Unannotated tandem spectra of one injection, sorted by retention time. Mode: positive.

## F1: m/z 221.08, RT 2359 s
62.9828, 10.0
67.8865, 8.9
73.0478, 52.0
91.0581, 100.0
221.0840, 42.5

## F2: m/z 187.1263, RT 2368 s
83.0863, 16.2
88.0223, 100.0
130.9387, 6.4
187.1265, 58.5

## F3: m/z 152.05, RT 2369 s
58.0662, 21.0
59.0740, 21.3
78.0457, 2.2
152.0475, 100.0

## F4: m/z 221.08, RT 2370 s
62.9827, 9.6
73.0478, 60.2
91.0582, 100.0

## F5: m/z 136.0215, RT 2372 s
81.0707, 27.1
91.0545, 5.1
93.0706, 6.8
95.0863, 21.7
136.0219, 100.0

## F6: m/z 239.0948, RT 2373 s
142.8276, 6.4
212.8408, 10.0
221.0851, 34.3
239.0951, 100.0

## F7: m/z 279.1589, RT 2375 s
57.0709, 11.3
71.0863, 11.5
149.0235, 100.0
247.2240, 6.5

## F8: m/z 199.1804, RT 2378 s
69.0708, 17.2
74.0973, 100.0
100.0764, 24.5
111.1176, 22.3
199.1811, 45.8

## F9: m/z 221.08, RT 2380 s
54.0480, 7.9
58.0066, 7.3
62.9827, 11.5
73.0478, 44.3
91.0581, 100.0
121.0540, 8.9
151.9155, 9.2

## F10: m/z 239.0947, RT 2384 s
82.0922, 5.3
129.0941, 7.3
197.0573, 5.6
221.0845, 27.6
239.0949, 100.0

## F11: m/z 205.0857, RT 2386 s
57.0709, 17.1
116.0535, 18.6
149.0236, 100.0
161.0681, 4.1

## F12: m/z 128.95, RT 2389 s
55.0552, 12.1
62.9827, 40.6
83.0862, 6.8
128.9538, 100.0

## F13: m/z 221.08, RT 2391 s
62.9827, 8.0
73.0477, 35.4
83.9251, 6.2
91.0581, 100.0
100.8594, 6.3
153.0909, 6.0

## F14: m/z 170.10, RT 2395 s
51.0208, 2.0
72.0453, 15.0
83.0864, 3.9
89.0717, 46.9
170.0967, 100.0

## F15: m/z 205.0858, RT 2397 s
57.0709, 10.2
96.8306, 4.2
116.0533, 10.8
125.7380, 4.9
149.0236, 100.0
162.2231, 4.7
166.7033, 4.8
171.7219, 5.0
173.3824, 4.2

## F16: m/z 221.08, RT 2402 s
62.9827, 12.0
73.0475, 49.1
91.0581, 100.0
116.9822, 7.7
193.8881, 6.9

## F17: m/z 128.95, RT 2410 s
55.0552, 11.2
62.9826, 23.8
83.0859, 5.5
128.9538, 100.0

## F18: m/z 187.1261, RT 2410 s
83.0862, 12.9
88.0223, 100.0
187.1263, 56.1

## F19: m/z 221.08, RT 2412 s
73.0477, 63.7
91.0582, 100.0
107.9372, 8.5
212.8516, 13.1
221.0830, 45.3

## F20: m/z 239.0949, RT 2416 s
50.0280, 4.6
70.0006, 4.6
91.0544, 5.8
221.0847, 10.8
239.0953, 100.0

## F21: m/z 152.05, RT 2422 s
58.0662, 24.9
59.0739, 27.1
60.9844, 2.1
107.0862, 3.4
152.0475, 100.0

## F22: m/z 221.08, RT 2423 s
62.9827, 13.1
73.0477, 45.6
80.0296, 6.0
81.9570, 7.4
90.8906, 6.5
91.0581, 100.0

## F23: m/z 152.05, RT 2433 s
58.0661, 18.3
59.0740, 28.7
152.0477, 100.0

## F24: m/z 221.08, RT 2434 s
73.0476, 42.3
83.0908, 7.2
91.0580, 100.0
117.9464, 8.3
170.0973, 8.7
174.9054, 9.1
193.1236, 9.0
204.2192, 8.4

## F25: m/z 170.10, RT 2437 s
72.0453, 14.3
83.0866, 4.0
89.0717, 46.7
170.0968, 100.0

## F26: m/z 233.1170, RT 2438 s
69.0344, 9.8
121.0287, 4.5
144.9939, 4.6
149.0601, 100.0
150.0640, 4.8
205.1227, 75.7
233.1177, 32.6

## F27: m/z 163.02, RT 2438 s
105.0341, 35.3
112.9005, 5.1
139.0188, 8.7
150.1483, 5.9
163.0185, 100.0

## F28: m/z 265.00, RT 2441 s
149.0605, 5.3
214.9359, 4.0
223.9767, 32.4
241.9878, 100.0
256.0044, 28.9

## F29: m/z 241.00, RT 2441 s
60.0453, 5.2
151.9126, 2.6
213.9929, 25.2
223.9777, 11.4
232.0038, 13.3
241.0039, 100.0

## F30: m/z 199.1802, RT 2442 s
69.0708, 57.6
71.0498, 4.3
74.0973, 100.0
100.0764, 32.0
111.1174, 67.6
199.1811, 39.8

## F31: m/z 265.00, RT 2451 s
223.9772, 33.9
241.9878, 100.0
256.0035, 24.5
265.0038, 77.1

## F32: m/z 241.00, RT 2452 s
60.0454, 3.2
196.7856, 1.4
213.9928, 23.6
223.9777, 10.4
232.0039, 19.2
241.0039, 100.0

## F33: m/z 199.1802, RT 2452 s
69.0708, 17.1
74.0973, 100.0
100.0763, 29.1
111.1174, 19.9
199.1813, 39.8

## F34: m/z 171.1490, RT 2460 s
72.0453, 35.3
83.0863, 8.5
89.0717, 87.1
171.1495, 100.0

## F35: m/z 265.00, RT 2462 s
223.9772, 34.4
241.9877, 100.0
256.0030, 24.2
265.0037, 78.2

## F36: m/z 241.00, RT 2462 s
60.0454, 5.1
93.0230, 1.2
151.0305, 1.2
164.9718, 1.3
213.9930, 23.7
223.9778, 8.9
232.0036, 17.1
241.0039, 100.0

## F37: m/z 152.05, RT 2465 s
58.0661, 20.5
59.0740, 32.4
85.9565, 1.9
149.8772, 1.9
152.0476, 100.0

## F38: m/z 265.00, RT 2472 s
223.9772, 35.4
241.9878, 100.0
256.0035, 23.5
265.0039, 81.7

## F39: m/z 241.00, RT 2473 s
60.0454, 2.7
85.0387, 1.0
213.9930, 24.9
223.9772, 12.7
232.0035, 19.4
241.0038, 100.0

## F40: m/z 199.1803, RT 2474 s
69.0706, 19.3
74.0973, 100.0
100.0763, 32.9
111.1172, 20.2
199.1813, 44.7

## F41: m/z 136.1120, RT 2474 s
59.9425, 3.8
88.9389, 4.6
136.1124, 100.0

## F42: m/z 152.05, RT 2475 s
58.0661, 26.0
59.0741, 23.2
88.0799, 2.6
152.0476, 100.0

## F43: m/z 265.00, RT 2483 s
223.9770, 38.2
241.9876, 100.0
256.0034, 21.1
265.0037, 85.5

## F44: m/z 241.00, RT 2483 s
68.0941, 1.0
130.0995, 1.4
151.0596, 1.3
213.9924, 22.3
223.9773, 11.1
232.0032, 18.4
241.0036, 100.0

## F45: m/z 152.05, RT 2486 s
58.0661, 15.6
59.0739, 23.0
76.9577, 3.9
80.0521, 3.1
138.1691, 3.3
152.0473, 100.0

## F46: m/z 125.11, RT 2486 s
69.0456, 4.4
93.9314, 3.2
111.0213, 28.7
125.1077, 100.0

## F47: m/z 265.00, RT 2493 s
223.9772, 31.7
241.9877, 100.0
256.0032, 26.2
265.0037, 73.8

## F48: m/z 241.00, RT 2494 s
70.0115, 1.1
136.8405, 1.2
213.9932, 19.3
223.9777, 8.1
232.0035, 18.8
241.0040, 100.0

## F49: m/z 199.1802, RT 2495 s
69.0708, 18.2
74.0973, 100.0
100.0763, 31.7
111.1172, 22.6
199.1815, 47.5

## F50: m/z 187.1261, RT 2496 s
83.0865, 19.8
88.0223, 100.0
187.1267, 66.0

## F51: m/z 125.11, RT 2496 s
90.9779, 1.9
111.0210, 16.7
116.0321, 2.0
125.1077, 100.0

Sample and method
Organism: Microbacterium_sp
Instrument: Q Exactive
Preparation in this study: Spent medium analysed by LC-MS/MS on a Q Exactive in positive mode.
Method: Q Exactive, positive mode, LC-MS/MS
Treatment: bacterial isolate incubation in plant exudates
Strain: URHA0036
Material: spent medium
Title: Avena isolates exudates uptake
Tags: Avena, isolates, exudates, uptake
